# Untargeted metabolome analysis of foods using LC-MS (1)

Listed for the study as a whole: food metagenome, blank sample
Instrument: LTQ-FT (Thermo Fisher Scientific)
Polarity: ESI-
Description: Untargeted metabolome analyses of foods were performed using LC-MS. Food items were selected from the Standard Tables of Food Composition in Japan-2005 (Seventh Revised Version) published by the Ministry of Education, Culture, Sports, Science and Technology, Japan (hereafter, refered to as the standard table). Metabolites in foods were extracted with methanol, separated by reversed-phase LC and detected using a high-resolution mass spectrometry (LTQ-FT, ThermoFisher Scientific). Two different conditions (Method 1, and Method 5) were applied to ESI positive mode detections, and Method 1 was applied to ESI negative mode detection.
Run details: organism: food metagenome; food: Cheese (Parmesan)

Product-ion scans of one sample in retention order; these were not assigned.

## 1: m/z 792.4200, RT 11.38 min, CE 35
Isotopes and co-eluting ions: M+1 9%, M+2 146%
676.484; 100 / 558.695; 82 / 560.667; 75 / 734.462; 37 / 674.424; 36 / 556.736; 10 / 502.828; 4 / 500.693; 4 / 442.707; 3

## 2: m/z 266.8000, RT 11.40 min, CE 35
208.818; 100 / 150.901; 24 / 92.873; 8

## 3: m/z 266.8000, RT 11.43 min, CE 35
208.882; 100 / 150.888; 20 / 92.862; 9

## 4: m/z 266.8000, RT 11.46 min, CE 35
208.848; 100 / 150.892; 20 / 92.866; 6

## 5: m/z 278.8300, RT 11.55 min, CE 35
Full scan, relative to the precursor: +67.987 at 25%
210.810; 100

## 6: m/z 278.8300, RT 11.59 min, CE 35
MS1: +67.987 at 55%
210.781; 100

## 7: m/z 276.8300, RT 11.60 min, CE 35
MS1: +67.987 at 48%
208.878; 100

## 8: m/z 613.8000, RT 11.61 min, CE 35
544.847; 100 / 577.241; 58 / 417.353; 58 / 487.097; 56 / 401.768; 48 / 399.957; 35 / 476.797; 30 / 566.822; 28 / 578.130; 28 / 545.769; 26 / 529.620; 25 / 575.266; 25 / 479.126; 19 / 553.262; 17 / 596.591; 16 / 569.739; 15 / 495.187; 15 / 528.759; 15 / 466.898; 14 / 354.111; 14 / 469.953; 13 / 415.394; 13 / 444.784; 13 / 268.963; 13 / 543.352; 12 / 556.719; 12 / 342.106; 11 / 352.152; 11 / 493.212; 11 / 414.046; 11 / 253.195; 9 / 348.794; 9 / 555.125; 8 / 482.436; 8 / 375.880; 8 / 400.903; 7

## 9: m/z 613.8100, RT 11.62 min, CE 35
577.392; 100 / 536.921; 81 / 567.308; 73 / 400.016; 72 / 545.527; 71 / 556.092; 61 / 544.618; 48 / 401.994; 46 / 496.876; 45 / 400.827; 44 / 502.543; 41 / 553.079; 40 / 529.847; 34 / 415.191; 33 / 476.991; 32 / 497.901; 30 / 515.984; 28 / 417.237; 27 / 553.763; 23 / 448.855; 20 / 464.689; 19 / 578.030; 18 / 538.254; 16 / 231.234; 16 / 276.987; 15 / 460.053; 15 / 342.824; 14 / 351.924; 13 / 478.794; 13 / 555.123; 12 / 569.617; 10 / 212.986; 10 / 485.079; 9 / 288.795; 9 / 404.024; 9 / 418.218; 8

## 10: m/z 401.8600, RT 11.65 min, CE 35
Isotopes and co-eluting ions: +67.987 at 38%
364.257; 100 / 344.185; 71 / 286.030; 51 / 384.387; 27 / 321.047; 26 / 342.034; 25 / 268.953; 17 / 283.777; 14 / 154.133; 7

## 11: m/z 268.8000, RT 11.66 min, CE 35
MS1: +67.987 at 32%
210.803; 100 / 208.894; 24 / 152.757; 16 / 150.879; 10 / 92.842; 5 / 94.785; 4

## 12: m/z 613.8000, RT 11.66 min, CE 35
544.926; 100 / 417.246; 82 / 577.182; 58 / 567.103; 57 / 578.039; 56 / 231.198; 43 / 575.941; 38 / 400.086; 35 / 401.991; 30 / 477.271; 30 / 553.720; 28 / 536.916; 28 / 397.312; 27 / 584.664; 20 / 545.984; 20 / 285.000; 19 / 494.349; 18 / 281.244; 17 / 359.956; 17 / 382.834; 17 / 495.170; 17 / 539.279; 16 / 400.848; 15 / 478.974; 14 / 493.503; 14 / 528.835; 13 / 556.641; 12 / 486.838; 10 / 328.875; 10 / 268.934; 10 / 358.075; 9 / 472.160; 9 / 412.011; 8 / 459.773; 8 / 413.134; 8 / 428.858; 7

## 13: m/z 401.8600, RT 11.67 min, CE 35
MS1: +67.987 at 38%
364.288; 100 / 383.249; 69 / 344.027; 62 / 365.082; 39 / 285.936; 39 / 321.295; 32 / 255.106; 25 / 284.016; 18 / 300.229; 18 / 228.025; 17 / 225.857; 9 / 227.065; 9 / 256.296; 8

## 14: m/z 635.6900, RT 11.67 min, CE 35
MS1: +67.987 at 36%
519.990; 100 / 577.850; 76 / 519.383; 23 / 576.032; 15 / 599.921; 11 / 515.758; 10 / 399.865; 9 / 268.896; 8 / 404.061; 7 / 577.205; 7 / 594.483; 7 / 599.094; 6 / 402.081; 5 / 284.937; 4 / 596.933; 4 / 597.831; 4 / 551.080; 4 / 270.911; 3 / 445.754; 3 / 266.904; 2 / 461.846; 2

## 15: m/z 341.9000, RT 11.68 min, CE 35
284.048; 100 / 226.006; 56 / 323.216; 12 / 294.961; 6 / 273.813; 2 / 255.016; 2

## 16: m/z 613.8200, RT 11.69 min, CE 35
544.768; 100 / 417.164; 76 / 401.901; 69 / 477.333; 56 / 554.832; 40 / 552.860; 40 / 578.018; 39 / 575.330; 37 / 555.919; 33 / 399.939; 33 / 536.988; 32 / 459.843; 32 / 577.372; 31 / 537.927; 29 / 343.770; 25 / 553.557; 24 / 545.946; 19 / 539.079; 17 / 359.156; 16 / 497.913; 16 / 415.396; 15 / 476.730; 15 / 478.989; 14 / 438.419; 13 / 417.878; 13 / 189.109; 12 / 576.096; 12 / 484.340; 11 / 496.180; 11 / 539.977; 11 / 400.963; 10 / 423.272; 9 / 412.111; 8 / 567.150; 8 / 382.148; 8 / 494.056; 7

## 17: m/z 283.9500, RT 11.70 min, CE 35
226.031; 100 / 92.879; 95

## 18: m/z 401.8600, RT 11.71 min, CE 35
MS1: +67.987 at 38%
344.035; 100 / 359.349; 57 / 365.231; 56 / 384.398; 53 / 363.853; 44 / 227.080; 18 / 341.410; 17 / 339.670; 11 / 126.843; 11 / 285.996; 9 / 342.208; 9 / 357.357; 9 / 237.068; 8 / 227.969; 7 / 145.110; 7

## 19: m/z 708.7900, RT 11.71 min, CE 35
593.049; 100 / 650.887; 73 / 591.931; 37 / 590.905; 37 / 649.939; 18 / 648.988; 17 / 672.100; 6 / 268.858; 6 / 326.735; 6

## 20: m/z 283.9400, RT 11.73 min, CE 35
225.988; 100 / 265.203; 4

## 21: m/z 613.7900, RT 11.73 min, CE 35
401.943; 100 / 417.101; 89 / 578.061; 65 / 537.017; 58 / 577.169; 55 / 545.035; 50 / 539.255; 46 / 417.868; 29 / 575.985; 25 / 555.856; 24 / 497.734; 23 / 399.877; 23 / 359.247; 19 / 230.942; 16 / 476.974; 14 / 554.988; 13 / 487.102; 12 / 479.710; 11 / 411.895; 11 / 459.924; 11 / 495.045; 11 / 437.440; 10 / 493.053; 10 / 495.999; 9 / 478.990; 9 / 596.338; 8 / 554.039; 8 / 189.028; 7 / 520.180; 7 / 445.935; 7 / 341.946; 7 / 343.802; 7 / 533.280; 7 / 539.938; 7 / 538.116; 7 / 535.078; 7

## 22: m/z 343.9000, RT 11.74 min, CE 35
285.918; 100 / 226.075; 40 / 284.057; 38 / 227.985; 22 / 263.145; 5 / 179.037; 4 / 257.208; 4 / 301.230; 2

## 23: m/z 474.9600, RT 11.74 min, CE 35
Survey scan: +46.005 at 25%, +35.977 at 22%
416.404; 100 / 344.105; 58 / 463.699; 49 / 343.201; 23 / 282.805; 16 / 401.397; 15 / 457.456; 14 / 414.322; 11 / 145.147; 11 / 210.803; 10 / 357.895; 9 / 431.007; 9 / 439.412; 8

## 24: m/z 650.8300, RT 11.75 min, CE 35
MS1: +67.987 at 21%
593.009; 100 / 534.998; 95 / 268.831; 79 / 532.979; 43 / 590.918; 19 / 591.980; 12 / 534.184; 10 / 475.223; 5 / 576.497; 4 / 593.894; 3 / 495.126; 3 / 266.840; 2 / 460.301; 2 / 614.026; 2

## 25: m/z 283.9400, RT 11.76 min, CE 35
92.829; 100 / 225.964; 98

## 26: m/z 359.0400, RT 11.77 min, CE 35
167.940; 100 / 341.152; 56 / 313.104; 4 / 311.088; 3 / 342.126; 2

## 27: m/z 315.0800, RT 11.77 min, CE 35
145.994; 100 / 167.958; 45 / 297.116; 19 / 127.933; 15 / 102.100; 2

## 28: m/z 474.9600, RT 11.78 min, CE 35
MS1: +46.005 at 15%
417.099; 100 / 359.229; 45 / 416.103; 45 / 414.476; 34 / 438.278; 14 / 348.993; 14 / 456.275; 13 / 283.299; 10 / 343.290; 7 / 457.331; 7

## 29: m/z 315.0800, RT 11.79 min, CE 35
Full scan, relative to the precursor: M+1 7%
145.967; 100 / 167.955; 45 / 297.212; 23 / 127.951; 15

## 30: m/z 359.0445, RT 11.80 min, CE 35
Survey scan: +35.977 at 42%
168.002; 100 / 341.110; 55 / 313.110; 5 / 311.185; 3 / 169.005; 2

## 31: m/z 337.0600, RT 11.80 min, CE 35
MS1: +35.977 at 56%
146.018; 100 / 319.080; 31 / 127.971; 18 / 268.824; 5 / 101.994; 2

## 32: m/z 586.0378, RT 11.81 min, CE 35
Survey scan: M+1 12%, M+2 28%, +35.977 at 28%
550.230; 100 / 517.827; 64 / 395.308; 22 / 459.937; 19 / 268.809; 19 / 203.061; 16 / 469.780; 16 / 528.029; 13 / 270.784; 11 / 549.261; 8 / 457.881; 8 / 359.161; 8 / 446.807; 8 / 417.062; 7 / 402.033; 6 / 526.422; 6 / 500.730; 5 / 283.939; 5 / 452.033; 4 / 357.933; 4 / 280.893; 4 / 496.656; 3 / 568.276; 3 / 417.963; 3 / 360.087; 3 / 377.241; 3 / 276.966; 3 / 386.929; 3 / 343.835; 3 / 547.214; 3 / 454.035; 2 / 179.888; 2 / 208.909; 2 / 510.092; 2 / 541.988; 2

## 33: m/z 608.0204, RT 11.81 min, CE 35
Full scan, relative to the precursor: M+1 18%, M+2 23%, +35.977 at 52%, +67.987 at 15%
550.183; 100 / 225.938; 12 / 359.150; 12 / 417.060; 7

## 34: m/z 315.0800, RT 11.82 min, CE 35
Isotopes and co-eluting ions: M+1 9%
145.965; 100 / 167.915; 42 / 297.113; 21 / 127.925; 13

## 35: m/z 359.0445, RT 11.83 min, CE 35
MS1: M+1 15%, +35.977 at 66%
167.963; 100 / 341.100; 60 / 313.110; 4 / 342.178; 3 / 169.038; 3 / 311.171; 3

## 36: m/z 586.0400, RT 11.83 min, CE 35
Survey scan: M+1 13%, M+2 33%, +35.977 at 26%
550.260; 100 / 517.787; 75 / 528.163; 36 / 395.233; 31 / 203.119; 21 / 549.462; 17 / 459.548; 12 / 469.991; 11 / 359.046; 9 / 460.190; 7 / 453.997; 6 / 568.318; 6 / 444.702; 6 / 467.841; 6 / 270.734; 6 / 416.863; 5 / 548.009; 5 / 402.139; 5 / 539.963; 4 / 527.548; 4 / 446.742; 4 / 342.179; 4 / 277.080; 4 / 567.326; 3 / 268.791; 3 / 497.107; 3 / 328.713; 3 / 535.848; 3 / 526.019; 3 / 439.476; 2 / 535.046; 2 / 518.446; 2 / 458.005; 2

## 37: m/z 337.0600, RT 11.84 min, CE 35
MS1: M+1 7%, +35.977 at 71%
146.012; 100 / 319.187; 23 / 127.911; 19 / 268.814; 3

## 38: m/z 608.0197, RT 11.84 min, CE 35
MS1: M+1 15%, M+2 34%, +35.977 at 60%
550.149; 100 / 359.108; 16 / 225.954; 15 / 417.129; 5

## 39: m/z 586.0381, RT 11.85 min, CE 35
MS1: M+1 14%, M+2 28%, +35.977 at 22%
550.255; 100 / 528.126; 17 / 517.867; 16 / 549.514; 16 / 395.256; 13 / 459.786; 7 / 203.057; 7 / 270.891; 4 / 359.200; 4 / 470.021; 3 / 547.215; 3 / 417.168; 3 / 342.926; 2 / 268.966; 2

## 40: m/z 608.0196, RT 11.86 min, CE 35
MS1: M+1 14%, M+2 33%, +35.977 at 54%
550.113; 100 / 225.961; 13 / 359.139; 13 / 417.181; 7
